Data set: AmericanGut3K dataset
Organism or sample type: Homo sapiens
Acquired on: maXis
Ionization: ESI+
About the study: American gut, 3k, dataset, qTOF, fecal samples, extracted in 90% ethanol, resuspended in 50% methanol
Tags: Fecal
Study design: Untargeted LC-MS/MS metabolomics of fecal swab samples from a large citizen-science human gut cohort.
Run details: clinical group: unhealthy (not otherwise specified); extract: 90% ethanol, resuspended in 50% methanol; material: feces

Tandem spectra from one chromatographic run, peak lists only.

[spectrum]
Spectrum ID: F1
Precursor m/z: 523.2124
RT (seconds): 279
mass/charge	Int.
115.0777	13
123.9072	12
124.0796	14
157.0982	12
222.1005	11
403.1873	17
512.7414	12
521.3011	19
521.3536	12
523.2169	100

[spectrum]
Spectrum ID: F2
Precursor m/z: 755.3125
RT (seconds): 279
mass/charge	Int.
133.0838	16
177.1122	15
298.1204	16
340.7176	14
385.0898	100
386.0894	21
429.1193	24
473.1714	20
700.9517	13
755.3157	27

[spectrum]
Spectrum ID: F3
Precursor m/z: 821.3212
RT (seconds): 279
mass/charge	Int.
89.0604	3
159.1015	4
215.0306	3
385.0868	4
386.0982	4
801.3491	4
817.3506	4
818.3692	5
819.3105	4
821.3205	100

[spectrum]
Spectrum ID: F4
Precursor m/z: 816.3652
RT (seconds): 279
mass/charge	Int.
133.0846	12
193.0522	20
237.0765	10
341.0694	13
359.0714	11
385.0905	100
386.0961	14
429.1194	22
799.3519	10
816.3640	53

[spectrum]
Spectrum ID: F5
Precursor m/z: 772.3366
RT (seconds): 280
mass/charge	Int.
133.0855	18
193.0540	29
237.0715	15
359.0731	16
385.0961	100
387.0974	16
429.1146	21
755.3149	19
769.4951	16
772.3350	86

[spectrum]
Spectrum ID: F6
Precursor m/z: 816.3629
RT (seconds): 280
mass/charge	Int.
133.0870	19
193.0487	14
341.0596	12
359.0737	11
385.0906	100
386.0978	10
429.1152	16
795.3297	11
814.3092	10
816.3709	48

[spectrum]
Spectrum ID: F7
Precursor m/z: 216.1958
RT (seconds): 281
mass/charge	Int.
78.9935	5
95.0871	4
136.9343	7
156.1727	18
166.9320	5
174.1866	68
178.0094	5
198.1897	8
199.1672	6
216.1977	100

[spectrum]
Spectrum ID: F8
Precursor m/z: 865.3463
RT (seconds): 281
mass/charge	Int.
133.0872	4
193.0514	4
336.8716	4
369.1547	3
385.0974	5
386.0949	8
861.4054	9
862.3870	4
863.3884	5
865.3454	100

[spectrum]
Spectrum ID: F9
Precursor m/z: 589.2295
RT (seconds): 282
mass/charge	Int.
89.0588	17
213.1006	7
229.0957	17
243.1147	12
284.1133	10
287.1031	17
301.1125	10
302.1296	8
571.2220	15
589.2331	100

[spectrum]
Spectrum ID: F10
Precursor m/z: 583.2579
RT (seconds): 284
mass/charge	Int.
124.0778	5
133.0837	13
177.1109	11
209.1120	10
238.1102	7
297.1236	51
299.1387	14
416.1700	5
510.2268	5
583.2521	100

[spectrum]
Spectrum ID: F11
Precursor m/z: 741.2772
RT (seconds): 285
mass/charge	Int.
269.1332	11
279.1135	10
297.1241	26
298.1276	8
396.1013	9
489.9049	12
523.2314	10
607.2471	11
680.3358	12
741.2725	100

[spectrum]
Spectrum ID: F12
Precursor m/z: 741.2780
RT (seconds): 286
mass/charge	Int.
119.0876	9
161.1291	12
237.0132	9
238.1125	9
287.1293	8
297.1282	38
298.1230	14
311.1478	9
580.3161	8
741.2753	100

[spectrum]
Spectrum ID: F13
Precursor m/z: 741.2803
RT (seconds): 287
mass/charge	Int.
133.0866	12
177.1131	10
210.1176	9
239.1126	7
279.1094	10
297.1186	22
308.1913	8
383.1567	10
523.2330	9
741.2770	100

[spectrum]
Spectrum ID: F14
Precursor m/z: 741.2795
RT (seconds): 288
mass/charge	Int.
199.1271	7
227.1218	7
239.1189	9
297.1231	13
381.1891	8
383.1647	14
583.2683	11
679.2822	8
738.1047	7
741.2728	100

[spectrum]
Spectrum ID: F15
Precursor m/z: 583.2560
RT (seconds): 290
mass/charge	Int.
89.0590	7
177.1127	7
223.1229	4
269.1326	7
297.1235	53
298.1216	7
299.1396	8
465.2515	4
523.2040	5
583.2509	100

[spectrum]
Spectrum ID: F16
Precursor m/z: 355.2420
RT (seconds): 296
mass/charge	Int.
107.0864	6
161.0050	5
193.1238	7
221.9711	7
223.1633	5
258.9726	6
273.2311	6
304.2160	5
337.2402	8
355.2469	100

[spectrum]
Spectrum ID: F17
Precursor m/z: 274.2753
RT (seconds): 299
mass/charge	Int.
81.0672	7
109.0985	5
137.0988	8
137.1316	6
138.1004	5
165.9983	11
252.9773	7
255.0549	10
256.2615	14
274.2718	100

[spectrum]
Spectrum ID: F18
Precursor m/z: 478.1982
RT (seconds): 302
mass/charge	Int.
210.1137	11
219.1409	13
238.1208	8
297.1212	25
316.1411	8
390.1875	8
450.2104	8
451.2115	14
460.1921	8
478.1952	100

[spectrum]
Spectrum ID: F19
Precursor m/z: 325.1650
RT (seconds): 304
mass/charge	Int.
81.0704	100
98.9847	43
118.0754	37
123.1161	60
205.1195	45
209.1277	38
244.0740	42
265.1416	91
317.1725	52
323.1903	74

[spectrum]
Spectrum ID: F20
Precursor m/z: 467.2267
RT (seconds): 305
mass/charge	Int.
105.0667	16
147.1195	21
217.1065	13
347.1842	21
391.1364	21
407.2022	14
409.1622	18
409.1875	24
414.1697	14
467.2216	100

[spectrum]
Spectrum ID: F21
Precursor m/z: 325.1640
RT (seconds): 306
mass/charge	Int.
81.0678	13
109.0318	9
123.1170	13
185.0189	9
250.1265	9
265.1357	18
266.1367	12
323.1478	14
323.1768	34
325.1600	100

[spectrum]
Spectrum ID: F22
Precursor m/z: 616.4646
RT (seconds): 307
mass/charge	Int.
117.0917	75
229.9224	77
243.9436	64
245.9368	100
246.9184	63
247.9360	74
351.9602	65
393.9714	62
558.0170	60
599.4416	86

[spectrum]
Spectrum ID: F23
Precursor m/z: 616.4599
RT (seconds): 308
mass/charge	Int.
117.0887	76
227.9264	63
245.9370	88
247.9310	87
287.9470	65
331.9541	60
393.9677	98
475.9914	48
540.0035	76
616.4623	100

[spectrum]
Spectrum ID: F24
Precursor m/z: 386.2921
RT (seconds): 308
mass/charge	Int.
81.0676	9
110.0129	6
121.1024	6
145.0479	11
183.1770	11
305.1671	8
343.1292	10
344.1350	7
384.2715	7
386.2913	100

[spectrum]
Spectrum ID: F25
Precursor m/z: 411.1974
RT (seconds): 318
mass/charge	Int.
135.1159	3
149.1297	8
207.8080	2
291.1536	4
349.2105	3
351.1765	13
352.1819	3
409.1764	3
409.2165	18
411.1985	100

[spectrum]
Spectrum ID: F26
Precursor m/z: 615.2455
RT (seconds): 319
mass/charge	Int.
117.0926	22
299.1090	39
299.1396	54
317.1141	16
497.1315	14
557.1748	17
597.2437	28
613.2661	18
613.3292	17
615.2461	100

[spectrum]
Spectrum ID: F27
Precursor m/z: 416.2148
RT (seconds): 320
mass/charge	Int.
119.0849	100
120.0885	14
129.0542	2
133.0644	3
135.0798	15
147.0639	2
281.1405	3
416.2150	3

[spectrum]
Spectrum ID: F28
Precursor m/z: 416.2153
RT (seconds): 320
mass/charge	Int.
107.0853	3
119.0853	100
120.0886	11
129.0538	2
135.0811	16
416.2136	4

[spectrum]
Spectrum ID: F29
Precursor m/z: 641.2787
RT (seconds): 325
mass/charge	Int.
89.0579	6
157.1046	5
199.1470	11
259.1704	7
461.2177	6
561.2875	5
579.2805	8
581.2557	17
639.3016	33
641.2780	100

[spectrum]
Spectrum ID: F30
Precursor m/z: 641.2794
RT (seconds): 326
mass/charge	Int.
157.1014	8
199.1463	33
341.1768	8
461.2079	8
519.2532	11
521.2292	14
579.2778	15
581.2563	16
639.2974	65
641.2775	100

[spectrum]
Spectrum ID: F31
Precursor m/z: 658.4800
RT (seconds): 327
mass/charge	Int.
117.0904	84
118.0940	20
175.1343	100
176.1366	31
233.1757	52
291.2216	29
349.1920	23
349.2600	36
616.1776	33
658.4890	27

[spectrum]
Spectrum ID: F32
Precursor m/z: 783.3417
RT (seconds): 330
mass/charge	Int.
165.0740	11
342.2125	11
394.2197	11
503.3116	11
521.2627	13
627.3306	11
663.2927	11
723.3142	27
724.3245	15
783.3419	100

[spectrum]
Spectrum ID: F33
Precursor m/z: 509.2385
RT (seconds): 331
mass/charge	Int.
158.0751	14
221.1392	12
232.1300	12
247.1725	23
285.0101	12
329.1694	20
389.1949	25
390.1873	11
449.2163	20
509.2393	100

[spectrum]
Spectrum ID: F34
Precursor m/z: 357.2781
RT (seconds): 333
mass/charge	Int.
85.0260	9
119.0845	16
135.1176	12
149.0602	28
161.1330	10
207.1366	8
215.1729	16
217.1856	8
247.1703	10
357.2828	100

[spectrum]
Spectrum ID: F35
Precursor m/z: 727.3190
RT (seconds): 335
mass/charge	Int.
171.1179	8
225.1617	18
226.1714	8
285.1888	14
605.2934	9
607.2706	11
667.2900	28
668.2941	11
725.3315	27
727.3138	100

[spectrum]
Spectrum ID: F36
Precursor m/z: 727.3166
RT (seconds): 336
mass/charge	Int.
185.1272	7
225.1667	12
285.1851	12
545.2759	9
607.3055	10
665.3136	12
666.3139	7
667.2991	20
725.3383	70
727.3156	100

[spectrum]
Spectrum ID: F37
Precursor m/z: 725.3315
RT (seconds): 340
mass/charge	Int.
265.1990	10
485.2616	13
545.2742	16
605.2883	16
645.3224	19
665.3268	13
666.3081	9
668.3090	9
723.4624	11
725.3392	100

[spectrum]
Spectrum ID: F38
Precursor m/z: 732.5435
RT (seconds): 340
mass/charge	Int.
117.0896	26
119.0860	25
131.0685	44
133.0844	19
177.1100	15
233.1735	24
297.1838	18
477.2405	18
657.3118	33
732.5524	100

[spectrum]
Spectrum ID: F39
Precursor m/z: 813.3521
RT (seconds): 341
mass/charge	Int.
128.0635	7
251.1741	7
311.2034	14
312.2049	10
571.2852	8
693.3036	8
751.3530	11
753.3333	29
811.3746	27
813.3536	100

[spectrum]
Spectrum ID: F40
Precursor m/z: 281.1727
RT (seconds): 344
mass/charge	Int.
81.0705	8
91.0538	9
109.1028	8
110.0751	12
133.0664	8
150.1332	8
163.1476	10
183.1346	9
279.2226	9
281.1694	100

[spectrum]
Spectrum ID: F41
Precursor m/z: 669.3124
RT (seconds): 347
mass/charge	Int.
119.0863	9
173.1358	8
371.1595	12
487.2751	10
547.3033	9
549.2592	16
607.3159	27
609.2878	20
667.3288	100
669.3111	96

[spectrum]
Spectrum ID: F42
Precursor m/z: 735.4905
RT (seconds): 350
mass/charge	Int.
93.0701	20
133.0870	29
171.1153	14
243.1524	15
254.1390	19
392.1638	15
461.9169	15
523.2796	16
570.3524	15
735.4846	100

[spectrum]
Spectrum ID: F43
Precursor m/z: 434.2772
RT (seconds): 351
mass/charge	Int.
95.0850	25
107.0846	11
121.1011	19
135.1178	13
177.1635	83
237.1846	33
297.2074	100
298.2087	11
357.2273	75
358.2328	15

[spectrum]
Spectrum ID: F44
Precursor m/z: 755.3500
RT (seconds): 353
mass/charge	Int.
131.0883	13
311.2383	13
513.2789	12
633.3201	11
635.3103	14
693.3552	24
695.3366	32
696.3226	11
753.3676	73
755.3491	100

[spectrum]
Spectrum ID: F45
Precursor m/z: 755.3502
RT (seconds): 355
mass/charge	Int.
89.0583	8
145.1028	13
513.2845	15
573.3009	12
693.3430	19
694.3402	12
695.3293	30
753.3667	100
753.5005	14
755.3417	80

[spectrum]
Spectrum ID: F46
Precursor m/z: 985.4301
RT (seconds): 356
mass/charge	Int.
147.1149	12
363.2245	14
371.1628	12
806.3680	8
865.3713	11
866.4006	12
925.4046	20
926.3989	10
983.4417	34
985.4272	100

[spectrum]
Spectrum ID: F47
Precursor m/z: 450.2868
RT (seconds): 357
mass/charge	Int.
85.1035	9
88.0362	11
95.0818	10
239.2404	46
282.2776	35
313.2310	8
313.2734	100
326.2700	98
436.2715	31
450.2914	9

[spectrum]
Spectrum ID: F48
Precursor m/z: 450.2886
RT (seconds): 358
mass/charge	Int.
88.0373	15
133.0850	11
212.0610	13
239.2334	13
249.1879	16
282.2827	17
313.2734	46
326.2698	100
327.2687	24
391.2060	18

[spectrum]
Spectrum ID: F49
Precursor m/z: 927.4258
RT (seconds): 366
mass/charge	Int.
169.0995	16
365.2539	8
747.3627	7
807.3920	11
847.5959	6
867.4016	23
868.4018	7
924.4473	9
925.4389	49
927.4204	100

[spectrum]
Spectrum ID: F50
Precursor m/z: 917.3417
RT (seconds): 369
mass/charge	Int.
149.0237	14
193.0504	15
341.0618	4
385.0945	6
533.1058	3
577.1343	100
578.1387	25
579.1422	8

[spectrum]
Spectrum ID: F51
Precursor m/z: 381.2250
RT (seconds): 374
mass/charge	Int.
83.0858	7
171.1153	5
320.2006	5
321.1966	19
322.2061	7
335.1888	4
359.2291	7
379.2044	5
379.2461	6
381.2229	100

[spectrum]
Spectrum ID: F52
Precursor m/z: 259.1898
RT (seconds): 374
mass/charge	Int.
101.0586	29
111.0429	20
112.0478	4
129.0534	100
147.0655	31
148.0687	5
184.8362	3
185.1165	57
186.1261	5
203.1255	5

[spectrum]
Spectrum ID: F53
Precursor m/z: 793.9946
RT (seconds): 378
mass/charge	Int.
89.0589	26
133.0861	39
177.1117	23
221.1377	13
243.1491	10
247.2054	12
291.2328	18
790.9991	99
791.5009	100
792.0015	60

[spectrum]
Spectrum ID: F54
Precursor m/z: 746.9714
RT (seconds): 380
mass/charge	Int.
89.0591	29
133.0857	40
177.1123	22
221.1388	13
247.2061	17
291.2332	12
735.9822	9
744.4953	43
744.9956	29
746.9720	100

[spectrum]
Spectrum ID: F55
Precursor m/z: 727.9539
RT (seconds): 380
mass/charge	Int.
89.0588	27
121.0641	11
133.0857	37
177.1132	28
221.1389	19
247.2057	13
291.2299	16
724.9596	97
725.4608	100
725.9610	45

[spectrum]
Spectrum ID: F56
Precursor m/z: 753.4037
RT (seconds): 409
mass/charge	Int.
453.2991	7
513.3207	8
573.3425	12
633.3598	9
693.3863	18
694.3835	9
750.4160	8
751.4240	32
751.5127	14
753.4039	100

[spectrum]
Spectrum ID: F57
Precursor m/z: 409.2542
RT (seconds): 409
mass/charge	Int.
95.0829	3
196.1283	2
295.1453	2
349.1053	2
349.2325	13
350.2364	5
388.3530	2
407.2778	3
407.3492	3
409.2573	100

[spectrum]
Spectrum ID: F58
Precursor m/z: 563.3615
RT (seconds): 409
mass/charge	Int.
89.0591	16
133.0847	11
166.0916	4
232.1284	5
380.2933	4
552.3696	14
552.8728	11
560.8815	12
561.3903	13
563.3599	100

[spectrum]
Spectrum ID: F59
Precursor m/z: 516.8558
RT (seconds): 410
mass/charge	Int.
89.0585	90
117.0910	27
133.0863	100
166.0895	28
177.1125	63
210.1162	36
417.2439	24
508.3386	43
508.8410	27
516.8541	52

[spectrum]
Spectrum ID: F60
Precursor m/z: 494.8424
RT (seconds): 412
mass/charge	Int.
89.0592	72
133.0856	100
177.1113	37
188.1035	27
232.1287	40
254.1434	31
375.2517	64
435.2667	64
486.3292	27
493.3100	42
